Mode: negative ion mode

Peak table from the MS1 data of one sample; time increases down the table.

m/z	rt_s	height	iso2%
101.940	120	7.1e0	-
1132.227	120	6.0e0	-
1386.441	121	3.4e1	-
134.867	121	5.1e0	-
935.290	121	3.0e1	-
613.155	121	1.1e1	-
854.246	122	1.1e1	-
206.975	122	6.1e0	-
103.916	122	5.1e0	-
773.221	123	2.0e1	-
661.196	123	1.6e1	-
103.923	123	1.0e1	-
1694.593	123	6.1e0	-
1691.541	123	3.2e1	-
1191.380	123	1.8e1	-
998.301	124	1.5e1	-
779.241	124	1.4e1	-
606.078	124	7.1e0	-
101.022	124	7.1e0	-
272.093	124	6.1e0	-
1438.307	124	5.2e0	-
1355.392	124	4.1e0	-
143.030	124	4.1e0	-
113.025	124	2.7e1	-
1853.593	124	2.4e1	-
1106.256	124	1.2e1	-
926.265	125	3.7e1	-
1106.279	125	1.5e1	-
1107.299	125	8.1e0	-
1151.321	125	2.7e1	-
1281.323	125	1.1e1	-
999.756	125	9.1e0	-
306.075	126	1.3e1	-
998.817	126	1.3e1	-
1466.448	126	9.1e0	-
152.899	126	9.1e0	-
364.117	126	1.4e1	-
1160.349	126	1.3e1	-
1260.345	126	6.1e0	-
1281.849	126	6.1e0	-
1304.379	127	2.2e1	-
1152.352	127	2.0e1	-
927.773	127	1.4e1	-
1177.796	127	7.1e0	-
1710.884	127	3.0e0	-
1538.449	127	3.5e1	-
1304.401	127	2.1e1	-
661.697	127	4.1e0	-
1457.422	128	1.6e1	-
935.317	128	1.2e1	-
1313.421	128	1.1e1	-
1691.999	128	3.8e1	-
1566.488	128	7.1e0	-
1692.022	129	3.7e1	-
1484.396	129	5.1e0	-
116.928	129	2.3e1	-
926.277	129	2.1e1	-
1845.057	129	1.7e1	-
1540.450	129	1.2e1	-
686.177	129	1.0e1	-
102.949	130	1.6e1	-
1998.586	130	1.2e1	-
190.928	130	5.1e0	-
611.136	130	2.0e1	-
342.104	130	4.1e0	-
134.990	131	9.1e0	-
1393.901	131	4.1e0	-
926.752	131	1.7e1	-
305.969	131	1.3e1	-
1086.317	131	5.1e0	-
1538.942	132	2.4e1	-
402.996	132	1.7e1	-
1611.976	132	5.3e0	-
183.014	134	1.9e1	-
793.246	134	7.7e0	-
146.943	134	6.1e0	-
424.960	135	2.4e1	-
466.965	135	2.2e1	-
636.975	136	1.8e1	-
632.064	136	1.8e1	-
373.430	137	3.8e1	-
145.051	137	3.6e1	-
1626.068	137	2.7e1	-
289.949	137	2.4e1	-
346.810	137	2.0e1	-
163.059	138	3.6e1	-
1253.028	138	3.5e1	-
1182.048	138	3.4e1	-
1158.097	138	3.4e1	-
1254.012	138	3.1e1	-
786.043	138	3.1e1	-
1549.114	138	2.3e1	-
101.026	138	2.2e1	-
406.051	138	2.0e1	-
1269.036	138	2.0e1	-
1629.486	138	1.7e1	-
700.944	138	1.6e1	-
489.962	138	1.2e1	-
865.008	138	1.1e1	-
1184.058	138	2.5e1	-
168.890	139	2.4e1	-
806.995	139	2.4e1	-
345.911	140	4.1e1	-
523.942	140	1.5e1	-
152.898	140	3.3e1	-
472.952	140	2.6e1	-
183.012	140	2.0e1	-
284.120	141	2.2e1	-
134.987	142	8.1e0	-
467.082	143	3.7e1	-
183.013	144	1.5e1	-
400.071	144	3.6e1	-
163.041	145	4.1e1	-
119.048	145	2.0e1	-
385.114	145	1.9e1	-
1094.382	146	5.1e0	-
491.968	147	3.2e1	-
411.055	147	3.3e1	-
358.100	147	1.8e1	-
413.999	147	4.1e0	-
700.083	148	3.3e1	-
358.023	148	2.7e1	-
113.023	148	2.5e1	-
133.042	148	9.1e0	-
262.852	149	4.1e0	-
398.008	150	2.1e1	-
175.057	150	8.1e0	-
573.138	150	8.1e0	-
161.043	151	1.9e1	-
464.072	151	1.3e1	-
531.914	152	2.0e1	-
125.025	152	1.5e1	-
156.892	152	8.1e0	-
505.062	153	2.2e1	-
376.034	153	1.2e1	-
424.968	153	6.1e0	-
145.928	154	9.1e0	-
493.018	154	3.9e1	-
103.053	154	2.4e1	-
483.011	154	1.7e1	-
456.028	154	8.1e0	-
117.930	154	5.1e0	-
507.046	155	1.9e1	-
535.103	155	1.6e1	-
122.022	155	1.2e1	-
508.078	155	6.1e0	-
118.995	155	4.1e0	-
103.923	156	1.3e1	-
611.145	156	8.1e0	-
1094.333	156	6.1e0	-
1576.516	156	7.1e0	-
434.015	157	2.2e1	-
1575.441	157	5.1e0	-
134.992	157	8.7e0	-
102.948	158	1.8e1	-
183.016	158	1.7e1	-
114.054	159	1.9e1	-
152.897	159	9.9e0	-
102.951	159	2.3e1	-
306.080	160	2.2e1	-
146.944	160	8.8e0	-
444.003	160	4.8e0	-
161.045	160	1.1e1	-
392.005	161	4.1e1	-
452.054	161	1.4e1	-
657.219	161	1.2e1	-
886.199	162	1.2e1	-
887.189	162	1.1e1	-
175.065	162	1.1e1	-
803.274	162	6.0e0	-
513.191	162	1.8e1	-
134.986	163	8.3e0	-
1139.358	163	1.0e1	-
116.929	164	1.8e1	-
146.933	164	1.1e1	-
178.980	164	9.1e0	-
1253.876	165	4.1e0	-
1253.409	166	5.3e0	-
508.097	166	2.7e1	-
195.964	166	9.1e0	-
118.992	166	7.1e0	-
175.063	167	3.0e0	-
373.041	167	1.9e1	-
101.942	167	6.7e0	-
555.169	168	9.1e0	-
514.211	168	2.0e1	-
134.985	171	7.5e0	-
578.998	172	3.5e1	-
116.928	172	2.4e1	-
520.052	172	2.5e1	-
536.014	172	1.4e1	-
183.021	173	1.4e1	-
727.207	174	1.0e1	-
132.863	174	5.1e0	-
206.978	174	8.1e0	-
162.894	175	8.1e0	-
593.174	175	3.8e1	-
134.990	176	1.0e1	-
146.934	176	8.1e0	-
1013.243	178	1.3e1	-
513.172	178	2.6e1	-
162.990	180	8.1e0	-
978.288	180	6.1e0	-
373.039	181	8.1e0	-
105.935	181	5.1e0	-
262.863	182	9.1e0	-
145.928	182	4.1e0	-
102.950	183	2.1e1	-
173.872	184	8.6e0	-
408.042	186	3.1e1	-
134.990	186	1.0e1	-
113.018	186	6.1e0	-
132.861	186	5.1e0	-
178.976	187	1.1e1	-
152.899	187	1.2e1	-
254.079	187	1.2e1	-
128.038	187	8.1e0	-
100.932	187	5.1e0	-
112.984	188	6.1e0	-
116.929	189	2.6e1	-
445.067	189	8.9e0	-
101.938	189	4.6e0	-
372.048	190	3.9e1	-
278.984	190	3.1e1	-
866.071	190	7.1e0	-
115.920	190	6.1e0	-
179.046	190	6.1e0	-
206.973	191	8.1e0	-
162.893	192	8.1e0	-
134.995	192	9.1e0	-
103.921	193	1.3e1	-
1475.496	193	1.2e1	-
115.925	193	9.1e0	-
191.041	193	2.4e1	-
1049.336	193	4.1e0	-
472.020	194	6.1e0	-
178.844	194	4.1e0	-
193.048	195	2.8e1	-
134.990	195	1.0e1	-
178.974	195	9.1e0	-
1474.495	196	9.1e0	-
103.917	197	7.4e0	-
145.936	198	7.1e0	-
115.921	198	5.6e0	-
117.932	198	5.1e0	-
134.985	199	1.2e1	-
175.060	199	1.0e1	-
132.870	199	4.1e0	-
102.945	200	1.9e1	-
1487.549	201	1.2e1	-
589.024	202	4.1e1	-
116.928	202	3.0e1	-
588.022	202	1.8e1	-
536.083	202	6.9e0	-
1011.184	203	4.1e1	-
210.900	203	1.5e1	-
643.982	203	3.0e1	-
344.900	203	1.8e1	-
508.105	203	1.6e1	-
152.896	204	3.2e1	-
247.837	204	1.6e1	-
717.965	204	9.1e0	-
226.878	204	2.6e1	-
919.084	205	3.7e1	-
371.094	205	2.6e1	-
447.554	205	2.4e1	-
531.046	207	4.0e1	-
485.032	207	1.1e1	-
784.149	207	1.8e1	-
1057.345	209	1.1e1	-
494.849	209	4.1e0	-
160.036	211	2.4e1	-
1217.408	211	1.5e1	-
103.923	212	1.5e1	-
486.979	212	8.5e0	-
175.060	212	1.5e1	-
325.095	212	9.1e0	-
157.052	214	3.0e0	-
323.136	215	3.0e1	-
183.015	215	1.2e1	-
373.046	215	1.0e1	-
218.872	215	1.0e1	-
1376.957	216	2.7e1	-
372.045	216	2.2e1	-
102.946	216	2.2e1	-
134.988	217	1.0e1	-
1377.466	217	1.5e1	-
123.903	217	5.1e0	-
449.048	218	1.1e1	-
118.992	218	5.1e0	-
740.171	219	2.0e1	-
146.940	219	1.2e1	-
175.060	219	1.2e1	-
1223.435	219	8.1e0	-
112.984	219	7.1e0	-
1536.509	219	2.1e1	-
1223.908	220	7.1e0	-
1609.068	220	6.1e0	-
101.938	220	4.1e0	-
372.051	221	2.2e1	-
1697.076	221	1.8e1	-
190.926	221	8.1e0	-
176.840	222	3.0e0	-
1697.561	222	1.2e1	-
225.083	222	7.1e0	-
262.864	222	6.1e0	-
178.847	223	6.1e0	-
156.900	223	3.0e0	-
134.989	223	1.1e1	-
132.863	223	3.0e0	-
449.062	224	6.1e0	-
802.189	224	3.3e1	-
891.083	224	1.1e1	-
1857.607	224	7.1e0	-
593.151	225	2.5e1	-
937.049	225	1.0e1	-
744.081	225	2.9e1	-
360.014	225	8.8e0	-
161.047	226	2.3e1	-
415.045	226	2.3e1	-
359.010	226	2.1e1	-
101.024	226	1.9e1	-
183.014	226	1.7e1	-
1455.985	227	6.1e0	-
112.989	227	6.1e0	-
1391.003	228	6.8e0	-
365.147	228	2.4e1	-
784.125	229	1.4e1	-
823.163	229	3.7e1	-
807.222	230	2.5e1	-
1310.200	230	2.5e1	-
115.921	230	1.4e1	-
326.101	230	4.1e1	-
876.150	230	3.9e1	-
100.929	230	5.1e0	-
535.034	231	2.8e1	-
439.030	231	2.7e1	-
232.041	231	2.2e1	-
113.025	231	2.0e1	-
972.094	231	2.2e1	-
755.188	231	1.3e1	-
509.984	232	2.5e1	-
520.005	232	2.5e1	-
549.088	234	3.9e1	-
565.049	235	1.1e1	-
152.895	235	3.1e1	-
519.036	235	3.0e1	-
712.108	235	2.9e1	-
884.153	235	2.5e1	-
575.034	236	3.5e1	-
695.123	236	2.1e1	-
661.136	236	2.0e1	-
652.124	236	2.8e1	-
259.016	236	2.7e1	-
501.118	236	2.5e1	-
579.987	236	1.9e1	-
226.877	236	1.7e1	-
183.015	237	1.3e1	-
479.260	237	8.4e0	-
390.134	238	1.3e1	-
151.039	238	2.6e1	-
608.155	238	1.2e1	-
440.042	239	2.7e1	-
1048.182	239	2.3e1	-
823.154	239	2.3e1	-
709.084	239	2.1e1	-
829.147	239	1.5e1	-
665.109	239	1.2e1	-
775.198	239	9.1e0	-
447.055	239	1.4e1	-
337.011	239	1.2e1	-
682.248	239	6.1e0	-
121.027	240	1.5e1	-
162.984	241	6.1e0	-
432.196	241	3.4e1	-
838.372	241	7.1e0	-
161.046	242	2.4e1	-
536.066	242	1.4e1	-
552.184	242	1.2e1	-
193.051	243	3.8e1	-
492.101	243	2.7e1	-
195.067	243	1.9e1	-
146.942	244	1.1e1	-
101.940	244	5.1e0	-
506.133	244	1.0e1	-
194.053	244	4.1e0	-
262.856	245	6.1e0	-
651.260	245	4.9e0	-
636.065	245	3.0e1	-
747.255	245	3.0e1	-
522.152	245	1.2e1	-
223.059	246	3.6e1	-
474.111	246	3.1e1	-
134.988	246	9.1e0	-
173.866	246	9.1e0	-
102.949	247	2.1e1	-
103.921	247	1.3e1	-
709.194	248	1.2e1	-
190.927	248	1.2e1	-
552.189	248	8.1e0	-
